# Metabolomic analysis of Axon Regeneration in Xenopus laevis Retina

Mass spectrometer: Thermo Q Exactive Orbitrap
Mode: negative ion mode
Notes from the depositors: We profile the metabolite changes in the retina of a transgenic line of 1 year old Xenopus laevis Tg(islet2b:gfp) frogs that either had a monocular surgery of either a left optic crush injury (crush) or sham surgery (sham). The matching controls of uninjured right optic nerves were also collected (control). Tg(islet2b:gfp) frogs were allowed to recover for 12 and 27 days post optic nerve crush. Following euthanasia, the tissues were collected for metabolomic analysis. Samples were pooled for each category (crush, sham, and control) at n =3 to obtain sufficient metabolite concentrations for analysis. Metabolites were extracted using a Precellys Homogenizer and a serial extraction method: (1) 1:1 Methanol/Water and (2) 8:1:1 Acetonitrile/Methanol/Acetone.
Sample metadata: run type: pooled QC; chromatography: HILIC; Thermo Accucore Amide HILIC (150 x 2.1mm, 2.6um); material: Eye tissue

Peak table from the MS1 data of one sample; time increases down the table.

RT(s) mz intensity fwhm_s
844 116.927 8.9e3 17
844 223.849 8.6e3 18
844 182.022 7.2e3 10
844 142.909 6.4e3 12
844 177.844 4.1e3 18
844 195.815 3.9e3 22
844 166.834 3.6e3 19
844 179.841 3.5e3 19
844 195.804 2.5e3 24
844 261.814 2.2e3 15
844 157.862 2.1e3 20
844 471.710 2.0e3 12
844 221.842 1.5e3 19
844 146.031 1.4e3 25
844 206.840 8.8e2 14
844 195.818 8.8e2 15
844 87.728 8.6e2 8
844 789.515 8.6e2 15
844 340.684 8.5e2 15
844 217.030 7.8e2 20
844 197.835 7.3e2 14
844 183.920 6.4e2 19
844 257.047 6.1e2 11
844 195.838 6.1e2 19
846 172.091 1.8e3 31
846 211.058 6.4e2 32
848 252.109 1.5e3 36
848 789.492 1.2e3 41
848 126.904 1.0e3 13
848 110.999 5.7e2 9
850 92.006 1.6e4 9
850 92.927 1.5e4 7
850 102.956 1.0e4 9
850 94.924 9.4e3 9
850 197.813 5.8e3 10
850 108.901 4.9e3 10
850 94.989 4.6e3 7
850 104.953 4.4e3 9
850 117.928 1.7e3 17
850 181.837 1.6e3 24
850 328.055 1.4e3 27
850 186.864 1.2e3 31
850 192.051 9.7e2 54
850 226.966 9.6e2 8
850 119.997 9.2e2 48
850 391.189 8.7e2 31
850 152.938 8.3e2 22
850 112.895 8.1e2 50
850 172.871 8.1e2 21
850 232.004 8.1e2 14
850 176.817 7.4e2 19
850 149.010 6.6e2 14
850 273.979 6.4e2 12
850 159.869 6.0e2 21
850 195.821 5.2e2 17
855 144.923 1.4e4 20
855 135.970 9.1e3 10
855 135.894 6.0e3 20
855 332.922 2.4e3 27
855 156.056 2.1e3 8
855 201.032 1.3e3 32
855 87.722 1.3e3 15
855 252.947 9.0e2 19
855 400.910 8.5e2 20
855 148.951 8.3e2 29
855 87.721 5.7e2 24
855 176.836 5.3e2 15
855 128.976 4.7e2 14
858 94.989 3.7e3 7
861 107.993 9.4e3 10
861 91.004 1.8e3 8
863 134.894 2.4e4 14
865 92.006 2.2e4 14
865 128.959 1.8e4 17
865 188.897 1.8e4 7
865 421.227 1.2e4 14
865 119.034 1.1e4 17
865 94.924 1.0e4 14
865 383.158 4.5e3 55
865 152.883 3.3e3 17
865 179.841 3.1e3 9
865 96.986 3.0e3 12
865 89.023 3.0e3 14
865 90.994 2.3e3 12
865 199.810 2.1e3 10
865 192.891 2.1e3 29
865 209.949 1.3e3 14
865 90.979 1.3e3 17
865 267.953 1.1e3 27
865 220.858 1.1e3 12
865 168.857 1.0e3 38
865 445.676 1.0e3 10
865 87.721 8.3e2 43
865 87.727 7.6e2 7
865 90.998 6.4e2 15
865 208.845 6.1e2 12
866 159.844 2.0e4 14
866 180.972 1.8e4 12
866 92.927 1.4e4 14
866 164.835 1.4e4 7
866 259.816 1.3e4 14
866 164.839 1.2e4 9
866 248.961 1.1e4 12
866 203.799 8.4e3 14
866 197.803 7.2e3 12
866 197.812 5.6e3 11
866 441.682 4.5e3 7
866 104.953 3.8e3 15
866 110.898 3.5e3 12
866 238.932 3.3e3 14
866 264.935 3.2e3 11
866 70.945 2.9e3 14
866 330.964 2.5e3 12
866 254.997 2.5e3 22
866 160.843 2.4e3 12
866 215.033 2.2e3 12
866 160.839 2.2e3 15
866 214.048 2.1e3 14
866 258.991 1.6e3 11
866 298.943 1.5e3 15
866 126.979 1.4e3 19
866 197.816 1.2e3 19
866 232.004 1.2e3 9
866 142.928 1.0e3 14
866 411.653 9.3e2 12
866 158.978 8.7e2 32
866 423.208 8.7e2 11
866 140.985 8.5e2 14
866 183.889 7.7e2 14
866 191.857 6.5e2 11
866 273.979 6.5e2 9
866 219.090 6.4e2 10
866 174.045 6.1e2 9
866 235.918 6.0e2 15
866 235.915 5.7e2 12
866 184.959 5.7e2 12
866 155.970 5.4e2 12
868 335.797 7.2e2 36
870 196.947 3.7e3 15
870 125.898 3.6e3 12
870 150.886 3.5e3 12
870 132.899 3.5e3 10
870 316.948 3.4e3 12
870 173.828 2.7e3 9
870 145.949 2.1e3 12
870 157.862 2.0e3 14
870 194.103 1.5e3 14
870 129.018 1.4e3 11
870 157.872 1.4e3 10
870 166.860 1.3e3 51
870 201.122 1.3e3 10
870 265.148 1.2e3 12
870 154.868 1.1e3 15
870 146.045 7.1e2 15
872 116.927 2.3e4 7
872 188.897 2.3e4 23
872 144.923 2.1e4 12
872 161.841 1.8e4 12
872 190.894 1.6e4 25
872 123.901 1.4e4 7
872 140.912 1.4e4 9
872 153.868 1.2e4 14
872 286.081 1.2e4 48
872 182.022 1.1e4 10
872 164.836 1.1e4 7
872 119.946 1.1e4 14
872 142.909 1.0e4 9
872 135.970 1.0e4 10
872 127.000 9.8e3 10
872 135.894 9.4e3 9
872 136.861 8.0e3 14
872 155.865 6.9e3 14
872 223.849 6.8e3 7
872 129.975 6.8e3 14
872 163.838 6.7e3 14
872 125.899 6.4e3 7
872 146.965 6.3e3 14
872 118.000 5.2e3 7
872 121.943 4.9e3 12
872 256.994 4.7e3 12
872 197.038 4.4e3 12
872 118.930 4.3e3 15
872 262.976 4.2e3 12
872 124.006 4.2e3 14
872 278.073 4.1e3 12
872 158.938 3.9e3 14
872 155.873 3.9e3 14
872 177.844 3.9e3 15
872 199.035 3.8e3 14
872 166.836 3.7e3 14
872 206.013 3.6e3 12
872 325.185 3.6e3 12
872 144.034 3.0e3 21
872 422.230 3.0e3 7
872 311.169 2.9e3 14
872 258.819 2.6e3 14
872 115.003 2.6e3 14
872 242.002 2.5e3 14
872 256.822 2.5e3 12
872 156.056 2.4e3 10
